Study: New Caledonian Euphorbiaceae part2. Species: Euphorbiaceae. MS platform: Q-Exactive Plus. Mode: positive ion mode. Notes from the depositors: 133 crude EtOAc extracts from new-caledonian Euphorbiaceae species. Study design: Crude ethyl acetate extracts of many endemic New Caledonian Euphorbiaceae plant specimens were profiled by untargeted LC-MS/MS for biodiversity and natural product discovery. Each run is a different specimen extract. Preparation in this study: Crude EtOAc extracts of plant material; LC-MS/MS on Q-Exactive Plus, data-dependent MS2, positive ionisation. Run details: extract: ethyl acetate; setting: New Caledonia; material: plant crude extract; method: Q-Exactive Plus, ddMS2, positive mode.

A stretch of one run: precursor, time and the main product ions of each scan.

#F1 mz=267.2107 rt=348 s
- (69.0705,3)
- (81.0704,8)
- (93.0704,3)
- (95.0860,6)
- (107.0859,3)
- (109.1015,6)
- (119.0858,3)
- (123.1170,25)
- (131.0857,100)
- (132.0889,9)
- (143.0856,5)
- (145.1012,10)
- (157.1012,9)
- (159.1169,6)
- (169.1012,5)
- (171.1168,9)
- (183.1168,9)
- (185.1324,3)
- (197.1327,9)
- (211.1482,6)
- (225.1639,3)
- (267.2107,13)

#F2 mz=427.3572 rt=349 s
- (81.0704,50)
- (93.0703,25)
- (95.0859,100)
- (105.0701,28)
- (107.0858,54)
- (109.1014,67)
- (119.0857,40)
- (121.1014,62)
- (123.1170,34)
- (133.1012,43)
- (135.1169,48)
- (147.1168,41)
- (149.1325,53)
- (161.1324,42)
- (163.1482,53)
- (175.1482,72)
- (177.1638,52)
- (187.1480,31)
- (189.1637,53)
- (190.1712,46)
- (191.1793,38)
- (203.1795,89)

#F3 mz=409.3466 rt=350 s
- (81.0704,25)
- (93.0702,19)
- (95.0859,66)
- (105.0701,14)
- (107.0858,53)
- (109.1014,37)
- (119.0858,20)
- (121.1013,45)
- (123.1169,14)
- (133.1012,28)
- (135.1169,22)
- (147.1168,23)
- (149.1325,53)
- (161.1323,18)
- (163.1117,19)
- (163.1480,37)
- (175.1480,37)
- (177.1637,68)
- (187.1481,27)
- (189.1637,29)
- (203.1794,100)
- (205.1586,59)

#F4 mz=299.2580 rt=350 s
- (55.0550,50)
- (57.0706,30)
- (67.0549,34)
- (69.0705,100)
- (71.0860,16)
- (81.0704,71)
- (83.0861,85)
- (93.0702,19)
- (95.0859,74)
- (97.0652,16)
- (97.1016,88)
- (107.0859,27)
- (109.1014,41)
- (111.1169,28)
- (119.0856,17)
- (121.1014,34)
- (133.1011,22)
- (135.1167,21)
- (147.1164,25)
- (149.1324,15)
- (161.1322,15)
- (163.1479,22)

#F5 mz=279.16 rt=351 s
- (55.0549,20)
- (67.0549,34)
- (69.0705,11)
- (81.0704,44)
- (83.0860,10)
- (95.0859,36)
- (97.1016,14)
- (109.1014,13)
- (123.0442,29)
- (133.0650,16)
- (149.0233,16)
- (149.0597,26)
- (163.0753,32)
- (167.0339,100)
- (168.0372,8)
- (177.0545,29)
- (177.0907,10)
- (191.0703,10)
- (233.1533,10)
- (243.1381,8)
- (261.1482,18)
- (279.1591,11)

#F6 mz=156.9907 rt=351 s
- (74.9381,28)
- (78.9975,4)
- (92.9485,9)
- (97.0080,7)
- (106.9922,27)
- (110.0714,2)
- (115.9643,100)
- (116.9610,3)
- (125.0026,27)
- (133.9746,16)

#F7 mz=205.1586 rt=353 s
- (69.0704,26)
- (81.0704,16)
- (83.0860,16)
- (93.0702,20)
- (95.0859,39)
- (107.0858,86)
- (109.1014,20)
- (119.0857,40)
- (121.1013,86)
- (131.0856,19)
- (133.1012,36)
- (135.1168,23)
- (145.1011,72)
- (149.1326,17)
- (159.1166,16)
- (161.1324,15)
- (163.1116,96)
- (163.1480,14)
- (175.1481,100)
- (177.1637,38)
- (187.1480,62)
- (205.1587,62)

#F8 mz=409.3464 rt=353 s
- (79.0547,12)
- (81.0703,21)
- (93.0703,14)
- (95.0859,76)
- (107.0858,100)
- (109.1014,45)
- (119.0857,21)
- (121.1013,45)
- (123.1170,12)
- (133.1011,23)
- (135.1167,24)
- (147.1167,18)
- (149.1324,29)
- (161.1324,15)
- (163.1116,15)
- (163.1481,17)
- (175.1480,32)
- (177.1637,78)
- (187.1480,27)
- (189.1636,19)
- (203.1793,31)
- (205.1586,79)

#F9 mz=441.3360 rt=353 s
- (67.0548,24)
- (81.0703,52)
- (93.0702,24)
- (95.0859,79)
- (107.0859,35)
- (109.1014,55)
- (119.0858,26)
- (121.1013,59)
- (123.1171,26)
- (133.1011,42)
- (135.1168,45)
- (145.1011,52)
- (147.1168,54)
- (149.1322,31)
- (159.1168,71)
- (161.1324,100)
- (163.1481,45)
- (175.1480,46)
- (187.1480,26)
- (189.1637,66)
- (205.1588,41)
- (367.2992,29)

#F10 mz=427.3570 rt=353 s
- (81.0703,37)
- (93.0703,24)
- (95.0859,100)
- (105.0702,23)
- (107.0858,67)
- (109.1014,73)
- (119.0857,42)
- (121.1013,59)
- (123.1167,20)
- (133.1012,38)
- (135.1168,47)
- (147.1168,39)
- (149.1323,44)
- (159.1168,20)
- (161.1323,43)
- (163.1480,38)
- (175.1481,56)
- (177.1637,39)
- (187.1481,25)
- (189.1637,34)
- (203.1794,46)
- (205.1587,27)

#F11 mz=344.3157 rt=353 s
- (57.0705,2)
- (70.0657,17)
- (88.0761,100)
- (89.0793,3)
- (106.0865,26)
- (283.2628,36)
- (284.2661,6)

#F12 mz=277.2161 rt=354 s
- (55.0550,16)
- (64.0360,13)
- (67.0549,22)
- (69.0705,18)
- (79.0548,46)
- (81.0704,41)
- (83.0860,12)
- (91.0547,15)
- (93.0703,100)
- (95.0859,26)
- (105.0702,16)
- (107.0858,52)
- (109.1015,9)
- (119.0856,14)
- (121.1013,30)
- (133.1012,12)
- (135.1168,31)
- (147.1169,19)
- (149.1324,19)
- (161.1323,13)
- (163.1480,12)
- (277.2158,14)

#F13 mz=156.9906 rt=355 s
- (74.9380,28)
- (78.9975,4)
- (92.9484,9)
- (97.0079,8)
- (106.9922,27)
- (110.0715,2)
- (115.9642,100)
- (116.9608,2)
- (125.0025,26)
- (133.9746,16)

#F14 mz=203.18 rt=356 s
- (67.0549,6)
- (69.0705,12)
- (81.0703,31)
- (84.9601,24)
- (91.0544,7)
- (93.0703,11)
- (95.0859,41)
- (105.0701,41)
- (107.0858,27)
- (109.1014,37)
- (116.9517,6)
- (119.0856,39)
- (121.1013,19)
- (123.1169,9)
- (133.1012,71)
- (134.1042,6)
- (147.1167,80)
- (148.1198,7)
- (161.1324,26)
- (162.9735,6)
- (175.1478,10)
- (203.1793,100)

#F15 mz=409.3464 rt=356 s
- (81.0704,30)
- (93.0702,21)
- (95.0859,91)
- (105.0701,18)
- (107.0858,100)
- (109.1014,52)
- (119.0856,24)
- (121.1013,52)
- (123.1169,17)
- (133.1012,30)
- (135.1167,31)
- (147.1167,26)
- (149.1324,46)
- (161.1324,20)
- (163.1116,23)
- (163.1480,31)
- (175.1480,42)
- (177.1636,90)
- (187.1479,34)
- (189.1637,32)
- (203.1793,63)
- (205.1585,90)

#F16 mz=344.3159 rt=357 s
- (57.0705,3)
- (70.0657,17)
- (71.0861,3)
- (88.0761,100)
- (89.0793,3)
- (95.0859,2)
- (106.0865,24)
- (283.2628,36)
- (284.2662,6)

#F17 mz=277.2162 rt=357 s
- (55.0549,33)
- (67.0548,79)
- (69.0705,67)
- (79.0547,63)
- (81.0340,64)
- (81.0704,82)
- (83.0861,22)
- (91.0546,30)
- (93.0703,100)
- (95.0496,54)
- (95.0859,47)
- (105.0701,40)
- (107.0858,71)
- (109.1015,34)
- (119.0857,26)
- (121.1012,34)
- (133.1012,36)
- (135.1170,31)
- (147.1168,29)
- (151.1115,35)
- (165.1273,26)
- (277.2157,47)

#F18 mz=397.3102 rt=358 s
- (69.0705,16)
- (81.0704,33)
- (93.0704,11)
- (95.0859,52)
- (105.0701,15)
- (107.0858,23)
- (109.1015,37)
- (119.0858,21)
- (121.1014,38)
- (123.1169,25)
- (133.1012,30)
- (135.1169,29)
- (137.1325,29)
- (147.1168,100)
- (149.1325,21)
- (159.1168,15)
- (161.1324,73)
- (173.1323,16)
- (191.1794,21)
- (203.1794,29)
- (217.1945,11)
- (253.1948,14)

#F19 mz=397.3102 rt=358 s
- (69.0705,15)
- (81.0704,29)
- (93.0703,15)
- (95.0859,54)
- (105.0701,19)
- (107.0858,27)
- (109.1014,38)
- (119.0857,25)
- (121.1013,46)
- (123.1170,24)
- (133.1012,35)
- (135.1169,37)
- (137.1324,23)
- (147.1168,100)
- (148.1201,21)
- (149.1326,22)
- (161.1324,98)
- (162.1357,24)
- (173.1324,15)
- (189.1638,13)
- (191.1793,24)
- (203.1795,27)

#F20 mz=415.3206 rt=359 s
- (69.0705,38)
- (81.0703,30)
- (91.0546,20)
- (95.0858,42)
- (107.0859,37)
- (109.1014,49)
- (119.0860,22)
- (121.1013,57)
- (133.1010,40)
- (135.1168,49)
- (147.1167,98)
- (149.1324,41)
- (157.1012,32)
- (159.1168,26)
- (161.1325,100)
- (163.1479,38)
- (179.1434,30)
- (189.1636,42)
- (191.1793,44)
- (203.1794,32)
- (253.1949,73)
- (271.2054,41)

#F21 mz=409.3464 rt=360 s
- (81.0703,45)
- (93.0702,22)
- (95.0858,100)
- (105.0701,25)
- (107.0858,76)
- (109.1014,57)
- (119.0857,33)
- (121.1012,54)
- (123.1168,26)
- (133.1012,37)
- (135.1167,43)
- (145.1012,21)
- (147.1168,32)
- (149.1324,53)
- (161.1323,26)
- (163.1480,38)
- (175.1480,43)
- (177.1637,67)
- (187.1479,35)
- (189.1636,62)
- (203.1793,53)
- (205.1585,45)

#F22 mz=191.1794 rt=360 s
- (55.0548,6)
- (57.0705,3)
- (67.0549,4)
- (69.0705,26)
- (79.0547,5)
- (81.0704,11)
- (83.0860,16)
- (93.0703,21)
- (95.0859,77)
- (96.0893,5)
- (97.1015,12)
- (105.9632,7)
- (107.0858,37)
- (108.0891,3)
- (109.1014,36)
- (121.1013,80)
- (122.1043,5)
- (123.1169,7)
- (135.1168,67)
- (136.1200,6)
- (149.1324,20)
- (191.1793,100)

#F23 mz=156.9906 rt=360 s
- (74.9380,28)
- (78.9975,3)
- (92.9484,8)
- (97.0079,6)
- (106.9922,22)
- (115.9642,100)
- (116.9618,2)
- (125.0026,22)
- (133.9746,16)

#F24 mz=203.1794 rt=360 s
- (55.0549,6)
- (69.0704,9)
- (81.0704,25)
- (84.9602,39)
- (93.0703,9)
- (95.0859,50)
- (105.0702,32)
- (107.0858,24)
- (109.1014,36)
- (116.9518,13)
- (119.0856,41)
- (121.1013,21)
- (123.1170,7)
- (129.0696,7)
- (133.1011,56)
- (147.1168,72)
- (148.1200,7)
- (161.1324,31)
- (162.9735,10)
- (175.1479,10)
- (180.9838,10)
- (203.1794,100)

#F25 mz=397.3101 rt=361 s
- (64.0878,12)
- (81.0704,19)
- (95.0859,37)
- (105.0702,12)
- (107.0858,17)
- (109.1014,23)
- (119.0856,18)
- (121.1013,31)
- (123.1170,16)
- (133.1012,23)
- (135.1167,27)
- (137.1325,24)
- (147.1167,70)
- (149.1324,15)
- (161.1324,100)
- (162.1358,11)
- (163.1480,16)
- (173.1321,9)
- (175.1479,9)
- (189.1637,13)
- (191.1793,25)
- (203.1790,16)

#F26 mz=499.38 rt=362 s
- (58.0658,12)
- (59.0735,4)
- (60.0814,6)
- (67.0548,3)
- (81.0703,3)
- (95.0859,3)
- (144.1018,12)
- (162.1123,2)
- (236.1490,100)
- (237.1523,23)
- (238.1540,3)
- (480.3677,5)
- (481.3713,4)
- (499.3818,6)

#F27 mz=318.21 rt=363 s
- (79.9613,5)
- (85.9133,4)
- (95.0860,4)
- (107.0861,4)
- (121.9628,4)
- (135.0911,4)
- (156.1291,4)
- (161.1304,5)
- (182.9958,7)
- (192.9787,8)
- (210.9901,100)
- (234.0059,7)
- (240.8456,5)
- (318.2104,17)

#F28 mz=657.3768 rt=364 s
- (65.9453,4)
- (81.0704,2)
- (93.0703,3)
- (135.1169,3)
- (161.1322,2)
- (203.0316,100)
- (204.0356,4)
- (409.1461,2)
- (477.3340,2)
- (657.3760,90)

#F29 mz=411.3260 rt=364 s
- (81.0704,44)
- (83.0860,55)
- (95.0859,97)
- (105.0702,31)
- (107.0858,67)
- (109.1015,74)
- (119.0857,61)
- (121.1013,80)
- (133.1012,62)
- (135.1169,52)
- (145.1010,35)
- (147.1168,72)
- (149.1324,36)
- (159.1169,40)
- (161.1324,55)
- (163.1481,47)
- (173.1325,43)
- (175.1481,53)
- (177.1638,41)
- (187.1481,77)
- (189.1637,100)
- (203.1794,41)

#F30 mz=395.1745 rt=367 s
- (57.0705,3)
- (81.0702,2)
- (95.0858,3)
- (96.0813,3)
- (98.0967,100)
- (99.1000,5)
- (109.1014,2)
- (182.1537,17)
- (294.0898,2)
- (311.1168,51)
- (312.1205,7)
- (395.1749,3)

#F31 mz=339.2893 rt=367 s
- (55.0549,49)
- (57.0342,37)
- (57.0706,45)
- (67.0548,40)
- (69.0704,100)
- (71.0861,24)
- (79.0547,12)
- (81.0703,61)
- (83.0860,84)
- (85.1015,14)
- (93.0702,23)
- (95.0859,71)
- (97.0652,12)
- (97.1015,55)
- (107.0857,19)
- (109.1014,35)
- (111.1170,14)
- (121.1013,37)
- (123.1170,13)
- (135.1167,29)
- (149.1326,13)
- (339.2891,10)

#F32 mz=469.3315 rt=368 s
- (95.0859,100)
- (107.0858,20)
- (109.1014,22)
- (119.0857,36)
- (121.1013,28)
- (133.1012,21)
- (135.1169,25)
- (147.1167,21)
- (175.1482,38)
- (187.1481,34)
- (189.1637,94)
- (190.1671,25)
- (191.1797,20)
- (205.1586,25)
- (217.1585,45)
- (233.1534,74)
- (234.1569,25)
- (271.2055,20)
- (405.3154,20)
- (423.3268,68)
- (424.3293,64)
- (469.3309,92)

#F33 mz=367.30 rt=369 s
- (67.0549,15)
- (69.0705,15)
- (81.0704,22)
- (91.0545,11)
- (93.0703,24)
- (95.0860,32)
- (105.0701,25)
- (107.0858,25)
- (109.1015,21)
- (119.0858,24)
- (121.1013,28)
- (123.1171,13)
- (133.1012,23)
- (135.1168,21)
- (145.1012,17)
- (147.1168,100)
- (149.1325,22)
- (159.1169,13)
- (161.1324,47)
- (173.1325,12)
- (175.1484,14)
- (367.2990,15)

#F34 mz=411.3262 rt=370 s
- (69.0704,21)
- (81.0704,31)
- (83.0860,53)
- (93.0704,19)
- (95.0859,69)
- (105.0701,18)
- (107.0857,60)
- (109.1013,41)
- (119.0858,59)
- (121.1013,72)
- (123.1170,20)
- (133.1012,46)
- (135.1167,42)
- (147.1168,30)
- (149.1322,22)
- (161.1325,24)
- (163.1481,22)
- (175.1480,44)
- (177.1637,40)
- (189.1636,100)
- (191.1793,21)
- (203.1790,18)

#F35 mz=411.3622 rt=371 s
- (69.0705,8)
- (81.0703,16)
- (93.0703,9)
- (95.0859,33)
- (105.0701,10)
- (107.0858,19)
- (109.1014,23)
- (119.0857,20)
- (121.1013,24)
- (123.1169,10)
- (133.1012,29)
- (135.1168,25)
- (147.1167,24)
- (149.1324,10)
- (161.1323,14)
- (163.1480,11)
- (175.1480,11)
- (177.1638,11)
- (189.1636,100)
- (190.1671,11)
- (191.1792,11)
- (203.1794,19)

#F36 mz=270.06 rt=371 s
- (116.9846,84)
- (131.0001,42)
- (134.9951,8)
- (140.9840,6)
- (143.0000,26)
- (144.9792,9)
- (145.0157,9)
- (146.9949,5)
- (154.9997,9)
- (155.0363,8)
- (157.0158,7)
- (158.9949,82)
- (161.0105,19)
- (173.0106,39)
- (174.9898,44)
- (177.0056,14)
- (189.0055,17)
- (199.0264,5)
- (229.0353,6)
- (247.0472,100)
- (248.0489,13)
- (265.0576,22)

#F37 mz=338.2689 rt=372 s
- (55.0550,12)
- (57.0705,12)
- (60.0451,11)
- (67.0548,29)
- (69.0705,34)
- (81.0704,45)
- (83.0860,16)
- (93.0702,21)
- (95.0859,40)
- (97.1015,18)
- (109.1015,23)
- (121.1013,35)
- (128.1435,19)
- (139.1117,47)
- (261.2205,18)
- (278.2476,33)
- (292.2632,19)
- (296.2581,100)
- (297.2612,13)
- (310.2740,52)
- (320.2574,16)
- (338.2683,29)

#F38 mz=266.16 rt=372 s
- (145.1011,7)
- (195.1168,8)
- (207.1167,6)
- (208.1240,6)
- (209.1322,10)
- (217.1010,7)
- (222.1044,9)
- (222.1396,15)
- (223.1110,10)
- (232.1245,17)
- (233.1282,6)
- (235.1114,15)
- (236.1192,50)
- (237.1257,40)
- (237.1637,25)
- (238.1303,11)
- (238.1673,8)
- (247.1480,15)
- (248.1515,6)
- (250.1346,100)
- (251.1382,34)
- (266.1617,22)

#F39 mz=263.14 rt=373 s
- (220.1244,3)
- (221.1322,10)
- (231.1162,2)
- (233.0957,2)
- (234.1036,9)
- (235.1116,9)
- (235.1480,5)
- (236.1554,4)
- (245.1324,3)
- (248.1194,30)
- (249.1269,100)
- (263.1426,16)

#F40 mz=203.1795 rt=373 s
- (55.0550,6)
- (67.0549,8)
- (69.0705,14)
- (81.0704,25)
- (83.0860,6)
- (84.9602,27)
- (93.0704,15)
- (95.0859,46)
- (105.0702,39)
- (107.0859,30)
- (109.1015,56)
- (119.0858,57)
- (121.1013,21)
- (123.1170,46)
- (133.1013,45)
- (147.1168,73)
- (148.1198,6)
- (161.1326,26)
- (162.9735,7)
- (175.1485,10)
- (180.9846,7)
- (203.1795,100)

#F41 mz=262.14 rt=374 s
- (219.1164,2)
- (220.1243,8)
- (230.1088,6)
- (232.0879,3)
- (233.0957,7)
- (234.1037,4)
- (235.1119,3)
- (235.1478,9)
- (245.1323,10)
- (247.1115,57)
- (248.1189,100)

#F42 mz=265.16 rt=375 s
- (95.0859,3)
- (195.1169,3)
- (207.1148,3)
- (209.1326,4)
- (221.1281,9)
- (222.1041,2)
- (222.1388,3)
- (223.1113,3)
- (231.1125,6)
- (232.1241,4)
- (234.0994,10)
- (235.1082,7)
- (236.1181,12)
- (236.1515,8)
- (237.1259,8)
- (237.1626,5)
- (246.1359,9)
- (247.1440,4)
- (248.1185,6)
- (249.1228,100)
- (250.1290,28)
- (251.1380,4)

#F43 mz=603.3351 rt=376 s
- (203.0524,23)
- (423.2714,33)
- (424.2746,6)
- (441.2818,100)
- (442.2850,20)
- (603.3339,7)

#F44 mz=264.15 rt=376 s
- (220.1243,9)
- (221.1288,4)
- (230.1088,6)
- (231.1125,2)
- (233.0956,10)
- (234.1020,6)
- (235.1111,4)
- (235.1478,9)
- (236.1172,2)
- (236.1515,3)
- (245.1324,10)
- (246.1357,4)
- (248.1190,100)
- (249.1226,35)
- (250.1287,4)

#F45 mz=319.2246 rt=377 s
- (57.0705,5)
- (65.9450,2)
- (69.0704,3)
- (81.0703,3)
- (95.0858,3)
- (107.0857,7)
- (109.1015,2)
- (119.0857,2)
- (123.1165,3)
- (133.1011,3)
- (135.0802,4)
- (147.1165,7)
- (149.0961,2)
- (182.9950,6)
- (192.9788,12)
- (210.9898,100)
- (211.9925,12)
- (212.9850,7)
- (224.9694,6)
- (228.9999,7)
- (234.0049,9)
- (319.2227,7)

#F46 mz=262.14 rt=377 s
- (81.0704,3)
- (95.0860,4)
- (109.1015,3)
- (121.1013,3)
- (215.1796,5)
- (219.1159,3)
- (220.1244,7)
- (230.1088,6)
- (232.0881,4)
- (233.0959,7)
- (234.1039,3)
- (235.1128,3)
- (235.1480,9)
- (245.1323,11)
- (247.1116,77)
- (248.1189,100)

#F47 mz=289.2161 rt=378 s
- (69.0705,22)
- (81.0704,56)
- (93.0702,24)
- (95.0859,54)
- (107.0858,66)
- (109.1014,80)
- (119.0857,35)
- (121.1013,58)
- (123.1169,100)
- (133.1012,24)
- (135.0805,24)
- (135.1168,39)
- (145.1011,23)
- (147.1168,25)
- (149.1324,22)
- (159.1168,20)
- (173.1325,28)
- (187.1481,31)
- (215.1430,19)
- (243.2106,52)
- (271.2055,30)
- (289.2157,30)

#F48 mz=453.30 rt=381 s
- (81.0703,3)
- (95.0859,8)
- (105.0699,4)
- (107.0857,5)
- (109.1015,5)
- (119.0857,5)
- (121.1012,5)
- (133.1010,3)
- (145.1010,3)
- (147.1168,4)
- (151.0753,100)
- (152.0786,6)
- (165.0910,4)
- (175.1117,8)
- (175.1479,4)
- (187.1478,3)
- (189.1637,4)
- (199.1481,5)
- (201.1638,3)
- (215.1792,24)
- (261.1846,10)
- (269.2266,4)

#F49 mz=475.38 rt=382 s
- (57.0706,3)
- (58.0658,10)
- (59.0735,3)
- (60.0815,5)
- (71.0861,3)
- (144.1019,12)
- (236.1491,100)
- (237.1524,17)
- (456.3681,8)
- (457.3711,4)
- (475.3819,6)

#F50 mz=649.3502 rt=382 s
- (293.1520,1)
- (319.1680,2)
- (321.1460,2)
- (335.1613,42)
- (336.1643,7)
- (337.1771,45)
- (338.1812,7)
- (631.3400,1)
- (649.3491,100)

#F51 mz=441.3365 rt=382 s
- (69.0704,16)
- (81.0704,72)
- (95.0859,100)
- (105.0701,16)
- (107.0858,19)
- (109.1014,48)
- (119.0856,18)
- (121.1014,25)
- (123.1170,46)
- (133.1012,27)
- (135.1168,26)
- (137.1324,95)
- (147.1167,21)
- (149.1324,17)
- (159.1167,16)
- (161.1323,20)
- (173.1324,17)
- (187.1480,44)
- (189.1636,17)
- (191.1793,27)
- (199.1478,14)
- (215.1429,20)

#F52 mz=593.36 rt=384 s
- (59.0499,5)
- (73.0654,10)
- (173.0961,34)
- (187.1120,6)
- (195.1169,6)
- (197.0961,62)
- (198.0998,6)
- (209.0965,4)
- (211.1117,14)
- (223.1118,10)
- (236.1192,5)
- (237.1272,8)
- (237.1634,9)
- (247.1483,5)
- (250.1351,15)
- (255.1378,9)
- (265.1585,50)
- (266.1619,7)
- (269.1535,13)
- (282.1613,8)
- (297.1848,100)
- (298.1881,14)

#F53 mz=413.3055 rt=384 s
- (67.0549,20)
- (69.0704,19)
- (81.0704,43)
- (83.0860,19)
- (93.0703,14)
- (95.0860,64)
- (97.1016,10)
- (105.0702,11)
- (107.0858,16)
- (109.1015,40)
- (119.0856,16)
- (121.1014,27)
- (123.1170,16)
- (133.1013,23)
- (135.1168,26)
- (145.1012,15)
- (147.1167,28)
- (149.1326,23)
- (161.1325,100)
- (189.1636,11)
- (205.1589,19)
- (367.3002,14)

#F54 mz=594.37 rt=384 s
- (59.0498,6)
- (73.0654,12)
- (173.0961,40)
- (174.0993,7)
- (187.1117,6)
- (195.1167,8)
- (197.0961,68)
- (198.0994,16)
- (211.1117,14)
- (223.1115,12)
- (236.1193,7)
- (237.1267,9)
- (237.1632,9)
- (250.1350,18)
- (251.1392,6)
- (255.1373,10)
- (265.1584,51)
- (266.1617,19)
- (269.1535,14)
- (282.1611,8)
- (297.1847,100)
- (298.1880,38)

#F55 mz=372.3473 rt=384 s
- (57.0706,3)
- (70.0657,16)
- (88.0761,100)
- (89.0793,3)
- (106.0866,28)
- (165.0546,3)
- (311.2942,34)
- (312.2975,6)

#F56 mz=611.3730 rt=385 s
- (73.0653,10)
- (173.0961,35)
- (187.1118,9)
- (197.0961,56)
- (198.1001,8)
- (211.1118,14)
- (223.1118,15)
- (237.1268,9)
- (237.1645,10)
- (250.1347,15)
- (251.1414,7)
- (255.1376,7)
- (263.1430,7)
- (265.1586,53)
- (266.1616,12)
- (269.1532,13)
- (281.1538,14)
- (282.1586,9)
- (296.1764,7)
- (297.1845,100)
- (298.1877,25)
- (311.2952,9)

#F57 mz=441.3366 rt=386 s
- (57.0706,16)
- (64.0911,26)
- (69.0705,22)
- (81.0704,63)
- (83.0859,21)
- (95.0859,100)
- (105.0701,17)
- (107.0856,28)
- (109.1014,58)
- (119.0855,20)
- (121.1013,34)
- (123.1169,47)
- (133.1012,25)
- (135.1167,25)
- (137.1324,74)
- (147.1168,25)
- (149.1323,19)
- (159.1169,19)
- (161.1326,28)
- (187.1478,33)
- (189.1635,21)
- (191.1792,20)

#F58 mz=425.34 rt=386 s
- (69.0704,31)
- (81.0704,62)
- (93.0703,41)
- (95.0859,100)
- (105.0701,32)
- (107.0858,57)
- (109.1015,78)
- (119.0857,50)
- (121.1014,75)
- (123.1169,32)
- (133.1012,58)
- (135.1167,64)
- (145.1011,32)
- (147.1169,61)
- (149.1324,37)
- (159.1166,35)
- (161.1324,81)
- (163.1480,32)
- (175.1481,36)
- (187.1481,37)
- (189.1636,44)
- (203.1794,32)

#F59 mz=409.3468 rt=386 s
- (81.0704,50)
- (93.0703,28)
- (95.0859,100)
- (105.0702,29)
- (107.0858,68)
- (109.1014,63)
- (119.0857,44)
- (121.1014,78)
- (133.1012,39)
- (135.1168,46)
- (145.1012,34)
- (147.1168,38)
- (149.1323,38)
- (159.1168,35)
- (161.1324,39)
- (163.1481,36)
- (175.1480,30)
- (177.1640,28)
- (187.1481,46)
- (189.1635,33)
- (201.1640,40)
- (203.1794,28)

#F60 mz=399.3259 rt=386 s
- (57.0706,10)
- (67.0548,10)
- (69.0705,12)
- (81.0704,62)
- (83.0860,11)
- (95.0859,91)
- (107.0859,11)
- (109.1015,42)
- (121.1013,14)
- (123.1170,44)
- (135.1169,17)
- (137.1325,100)
- (138.1358,9)
- (147.1168,11)
- (149.1324,13)
- (159.1167,10)
- (161.1325,11)
- (173.1325,15)
- (175.1480,14)
- (201.1639,10)
- (203.1794,14)
- (219.1378,9)

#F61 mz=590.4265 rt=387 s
- (57.0706,18)
- (69.0705,3)
- (71.0861,44)
- (85.1016,24)
- (87.0444,11)
- (89.0601,100)
- (90.0635,2)
- (93.0702,4)
- (121.0648,25)
- (133.0859,32)
- (135.0804,3)
- (147.0803,11)
- (149.0957,5)
- (165.0911,12)
- (177.1121,2)
- (247.2052,26)
- (291.2312,11)
- (567.2776,4)

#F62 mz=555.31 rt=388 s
- (116.9721,4)
- (269.0667,3)
- (281.0685,3)
- (455.2090,20)
- (456.2146,14)
- (471.2400,54)
- (472.2437,14)
- (473.2201,10)
- (474.2221,2)
- (489.2508,100)
- (490.2542,25)

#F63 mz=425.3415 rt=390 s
- (64.0343,35)
- (69.0705,30)
- (81.0703,55)
- (93.0702,31)
- (95.0859,74)
- (105.0701,33)
- (107.0857,43)
- (109.1014,45)
- (119.0858,29)
- (121.1013,55)
- (123.1169,30)
- (133.1012,50)
- (135.1168,44)
- (145.1012,24)
- (147.1167,51)
- (149.1322,33)
- (159.1167,28)
- (161.1324,100)
- (175.1482,30)
- (189.1638,46)
- (191.1793,32)
- (401.9883,41)
